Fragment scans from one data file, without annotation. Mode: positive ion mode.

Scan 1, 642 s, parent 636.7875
446.8278 29%; 517.9848 29%; 552.8130 100%; 592.8043 100%

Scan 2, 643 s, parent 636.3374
103.0387 100%; 191.0901 18%; 235.1074 9%; 235.1181 26%; 279.1296 9%; 554.7966 9%; 592.8110 18%; 619.3480 18%

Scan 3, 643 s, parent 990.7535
659.7563 29%; 698.7526 100%; 711.7344 67%; 867.0737 29%

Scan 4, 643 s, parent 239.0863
43.0174 43%; 73.0892 43%; 81.0439 49%; 105.0699 100%; 110.0699 49%; 123.0790 49%; 137.0624 49%

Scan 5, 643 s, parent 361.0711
128.9487 100%; 130.9523 33%; 180.0607 9%; 185.0451 11%; 199.0168 22%; 234.9081 11%; 236.9204 22%; 344.1914 11%

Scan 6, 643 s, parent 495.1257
56.0511 2%; 347.0705 2%; 347.1123 5%; 396.8445 2%; 495.1292 100%

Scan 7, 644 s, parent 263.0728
57.0314 100%; 132.0485 100%; 174.0001 100%; 235.1160 100%

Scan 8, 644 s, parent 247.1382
59.0592 8%; 60.0541 23%; 70.0666 100%; 72.0792 8%; 88.0747 8%; 88.0786 15%; 112.0832 23%; 115.0850 15%; 116.0697 31%; 130.0932 8%; 136.0557 8%; 136.0606 31%; 142.0264 8%; 142.0849 15%; 158.0796 15%; 175.1090 8%; 175.1220 23%; 188.0952 69%

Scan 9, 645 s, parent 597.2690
486.8520 14%; 537.1541 6%; 597.2695 100%

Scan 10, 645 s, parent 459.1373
128.9502 10%; 144.9247 10%; 243.2056 9%; 279.9817 9%; 290.8777 32%; 301.1048 10%; 301.1146 43%; 316.9067 9%; 334.8789 9%; 397.1351 10%; 446.8604 9%; 459.1425 100%

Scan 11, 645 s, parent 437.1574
101.0403 9%; 120.0448 10%; 149.0746 20%; 219.0194 10%; 234.9150 10%; 268.8869 10%; 307.0959 100%; 341.1099 9%; 419.1385 30%

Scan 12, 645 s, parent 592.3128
103.0390 100%; 133.0904 24%; 147.0647 75%; 164.9905 21%; 177.1095 24%; 207.1171 24%; 235.1136 75%; 251.1502 21%; 323.1688 24%; 429.2387 21%; 446.8557 50%; 486.8285 100%; 517.2711 24%; 552.7878 24%

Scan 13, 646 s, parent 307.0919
42.0340 43%; 261.2542 43%; 307.0928 100%

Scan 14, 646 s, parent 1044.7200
799.0223 29%; 989.2059 33%; 994.0073 33%; 994.5425 67%; 996.2419 67%; 999.5653 100%; 1000.5545 33%; 1001.2068 67%; 1003.8450 33%; 1004.5651 100%; 1006.0595 67%; 1006.6825 33%; 1009.7156 67%; 1010.0589 67%; 1012.7042 33%; 1014.0573 33%; 1024.7117 33%; 1040.3702 67%

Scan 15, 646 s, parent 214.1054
41.0406 10%; 56.0491 23%; 67.0380 11%; 70.0315 23%; 77.0337 11%; 83.0719 47%; 84.0798 83%; 85.0666 23%; 93.0414 11%; 98.0983 10%; 108.0543 100%; 110.0729 11%; 126.0662 11%; 128.9489 10%; 154.0827 58%; 197.1398 10%

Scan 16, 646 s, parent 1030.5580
658.7753 80%; 720.7578 40%; 985.4319 20%; 990.5508 60%; 992.8655 40%; 994.4706 20%; 995.5458 80%; 995.7051 80%; 995.8777 60%; 996.7278 40%; 1000.3802 40%; 1000.7130 100%; 1000.8906 60%; 1003.2128 40%; 1005.5200 20%; 1007.8699 40%; 1009.7456 60%; 1030.5470 40%

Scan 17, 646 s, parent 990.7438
659.7563 29%; 698.7526 100%; 711.7344 67%; 867.0737 29%

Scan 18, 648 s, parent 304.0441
69.0697 49%; 77.0360 3%; 111.1142 84%; 113.0566 10%; 128.9535 7%; 150.0505 100%; 151.0591 7%; 178.0412 7%; 178.0487 22%; 304.0454 34%

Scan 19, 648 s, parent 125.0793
42.0323 2%; 43.0377 2%; 54.0344 4%; 81.0452 100%; 108.0542 8%

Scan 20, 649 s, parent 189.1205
58.0631 7%; 59.0582 7%; 70.0619 6%; 72.0447 81%; 85.0717 14%; 100.0753 100%; 105.0670 6%; 171.1118 7%

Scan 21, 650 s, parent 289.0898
60.0552 11%; 70.0620 5%; 70.0667 30%; 71.0718 8%; 113.0910 8%; 126.0188 11%; 174.0825 3%; 229.1777 5%; 231.0886 78%; 272.1767 8%; 289.0889 100%

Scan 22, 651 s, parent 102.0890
42.0331 12%; 56.0459 4%; 56.0574 4%; 58.0653 100%; 59.0722 8%

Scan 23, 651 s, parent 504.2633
103.0380 100%; 133.0877 12%; 147.0534 4%; 147.0653 12%; 147.0993 8%; 189.0545 4%; 191.0870 8%; 207.1220 8%; 235.1102 8%; 265.1639 4%

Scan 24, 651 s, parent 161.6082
41.0388 3%; 43.0183 84%; 44.0503 5%; 45.0568 5%; 57.0342 27%; 58.0653 15%; 59.0734 12%; 60.0813 91%; 61.0299 2%; 85.0291 100%; 102.0906 61%; 103.0396 68%

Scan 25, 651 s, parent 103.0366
40.0269 2%; 41.0387 3%; 42.0331 2%; 43.0174 14%; 43.0542 9%; 44.0121 54%; 44.0493 100%; 58.0653 3%; 59.0701 16%; 60.0443 2%; 60.0769 3%; 65.9661 56%; 67.9633 37%; 86.0604 6%

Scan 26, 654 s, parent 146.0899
41.0388 13%; 43.0183 61%; 43.0294 10%; 44.0131 4%; 45.0332 52%; 56.0491 11%; 60.0564 15%; 68.0478 7%; 69.0338 33%; 72.0817 3%; 83.0603 7%; 86.0592 100%; 87.0432 71%; 111.0552 6%

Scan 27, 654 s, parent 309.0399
59.0593 100%; 114.0268 2%; 126.0157 2%; 126.0252 5%; 136.0052 2%; 156.0845 2%; 166.0525 2%; 169.0667 12%; 186.9047 2%; 228.0601 2%; 275.0143 2%

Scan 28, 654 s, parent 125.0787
42.0340 3%; 43.0367 6%; 81.0438 100%; 108.0541 11%

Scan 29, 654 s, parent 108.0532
54.0341 14%; 65.0383 4%; 67.0560 2%; 80.0515 4%; 81.0448 100%; 92.0518 5%; 93.0571 42%

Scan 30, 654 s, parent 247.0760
56.0501 100%; 73.0759 6%; 84.0437 4%; 86.9868 3%; 119.0339 3%; 136.0591 35%; 159.0777 3%

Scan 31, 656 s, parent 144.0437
81.0526 43%; 84.0475 49%; 103.0522 43%; 113.0342 100%

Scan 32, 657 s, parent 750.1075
155.0855 6%; 171.1414 6%; 609.3753 6%; 627.9958 6%; 679.0386 6%; 684.0372 13%; 684.0555 33%; 684.4004 100%; 708.9203 6%; 731.5177 6%; 741.8925 6%; 750.1067 26%

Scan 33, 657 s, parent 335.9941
59.0615 20%; 157.0058 20%; 157.0480 40%; 169.9852 100%; 256.1264 17%; 292.1209 20%; 318.0241 17%

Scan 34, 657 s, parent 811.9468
126.0519 24%; 162.8900 20%; 196.2071 20%; 204.0830 100%; 205.0922 24%; 291.0694 24%; 295.0339 20%; 327.0628 24%; 327.0704 49%; 389.1588 20%; 441.9992 20%; 512.1626 24%; 530.5397 49%; 532.5869 20%; 548.5507 100%; 710.5627 24%; 710.5963 49%; 733.2391 24%

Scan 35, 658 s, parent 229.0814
54.0344 21%; 70.0643 75%; 84.0463 100%; 95.0491 24%; 97.0286 21%; 99.0536 24%; 108.0120 21%; 115.0476 21%; 128.9504 24%; 133.0653 21%; 165.0689 21%; 183.0776 24%

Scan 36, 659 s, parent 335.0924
128.9504 100%; 149.0162 100%; 217.0061 87%; 290.0723 87%

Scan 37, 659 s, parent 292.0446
84.9683 43%; 97.0645 49%; 100.0501 43%; 109.0422 100%; 120.0831 43%; 126.0173 100%; 128.9488 49%; 145.1057 43%; 152.0470 100%; 167.0446 43%; 199.0725 43%; 222.0251 43%; 275.0004 49%

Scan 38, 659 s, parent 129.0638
56.0479 28%; 66.0321 15%; 83.0576 100%

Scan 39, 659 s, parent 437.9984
112.0807 33%; 112.0881 33%; 128.9539 100%; 130.1209 33%; 163.1466 29%; 207.9797 29%; 233.9706 67%; 256.9519 33%; 315.9749 33%; 391.2523 29%

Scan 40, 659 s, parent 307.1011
59.0474 43%; 85.0264 49%; 97.0244 49%; 105.0698 43%; 120.0938 43%; 128.0122 49%; 128.0265 100%; 138.0164 49%; 149.0247 43%; 166.0379 100%; 197.0626 43%; 249.0372 43%

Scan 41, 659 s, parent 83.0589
42.0322 100%

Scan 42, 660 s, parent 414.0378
112.0374 9%; 169.9817 10%; 195.0889 9%; 197.1219 20%; 211.9977 100%; 220.9772 9%; 233.9763 30%; 263.9802 10%; 291.2227 9%; 311.0439 9%; 332.0285 49%; 354.0780 9%

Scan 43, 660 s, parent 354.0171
140.0476 29%; 148.9221 100%; 162.9384 33%; 169.9908 100%; 229.9536 29%; 233.9720 67%; 281.1875 29%; 285.8996 67%; 292.0708 29%

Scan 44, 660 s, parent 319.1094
40.9642 29%; 59.0582 33%; 90.0551 29%; 115.0399 33%; 128.9407 33%; 128.9550 100%; 138.9986 33%; 146.0922 29%; 157.0496 100%; 262.2823 29%; 274.0912 100%

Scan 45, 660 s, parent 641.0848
150.0539 4%; 211.9974 17%; 278.0605 4%; 332.0358 34%; 367.1964 4%; 400.9966 89%; 516.9001 4%; 521.0446 100%; 624.1682 4%

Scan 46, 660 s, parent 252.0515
55.0183 16%; 59.0496 18%; 73.0232 18%; 96.0417 18%; 101.0247 54%; 104.1016 36%; 104.1073 100%; 112.0373 18%; 152.0364 18%; 162.0763 16%; 196.0616 18%; 224.9796 16%

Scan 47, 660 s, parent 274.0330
46.0651 49%; 70.0631 100%; 70.0678 49%; 72.0805 100%; 95.0655 49%; 109.0787 49%; 130.0934 43%; 164.0862 43%; 175.1129 49%; 196.1167 43%; 246.1723 43%; 257.1600 49%

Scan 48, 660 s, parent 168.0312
45.0351 60%; 67.0528 20%; 68.0500 40%; 81.0451 20%; 89.0582 40%; 94.0669 40%; 95.0586 100%; 96.0706 20%; 99.0884 20%; 109.0772 40%; 122.0570 20%; 139.1194 17%

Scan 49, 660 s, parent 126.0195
43.0303 49%; 44.0493 100%; 69.0593 43%; 80.0455 49%; 82.0280 49%

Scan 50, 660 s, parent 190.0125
43.0165 100%; 69.0525 100%; 84.0760 88%; 98.0637 88%; 149.0235 100%

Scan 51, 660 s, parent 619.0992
211.9831 3%; 212.0015 11%; 275.1327 2%; 296.0151 11%; 314.0242 11%; 332.0383 100%; 379.0311 6%; 457.1070 3%; 475.8991 2%; 499.0352 6%

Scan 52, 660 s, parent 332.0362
62.9793 3%; 62.9826 10%; 98.9851 4%; 126.9400 4%; 128.9519 3%; 152.9597 4%; 166.9755 3%; 169.9906 8%; 181.9838 4%; 207.0332 4%; 211.9953 100%; 223.0586 3%; 296.0199 4%

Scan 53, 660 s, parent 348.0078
95.0846 5%; 98.9837 100%; 129.0730 5%; 174.9866 11%; 227.9687 17%; 246.0688 5%

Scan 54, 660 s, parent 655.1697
507.9026 2%; 547.3365 2%; 567.1335 3%; 637.1462 3%; 653.1072 2%; 655.1629 100%

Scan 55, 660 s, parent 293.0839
178.0930 100%; 234.0207 100%; 249.1144 100%

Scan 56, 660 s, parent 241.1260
53.0398 29%; 58.0652 100%; 84.0462 33%; 87.0443 29%; 98.9781 67%; 126.0895 29%; 135.0774 33%; 138.0872 67%; 154.0858 29%; 181.0936 33%; 196.0949 67%; 212.0790 29%

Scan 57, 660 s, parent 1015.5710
1012.5507 100%

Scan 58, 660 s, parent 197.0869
57.0342 8%; 68.0490 19%; 83.0488 9%; 87.0405 8%; 95.0614 100%; 99.0550 8%; 110.0685 47%; 114.9469 19%; 137.0854 9%; 153.1195 9%; 153.1403 38%; 169.0557 8%

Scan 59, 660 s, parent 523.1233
316.9192 87%; 345.1367 100%; 478.1632 87%; 521.4800 100%; 521.4961 100%

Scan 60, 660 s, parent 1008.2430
693.3785 4%; 796.4194 5%; 804.8973 5%; 884.9832 4%; 937.8054 4%; 967.5484 5%; 970.2292 4%; 993.2281 4%; 995.6920 5%; 999.5864 4%; 1001.5388 4%; 1005.0532 5%; 1008.2487 100%
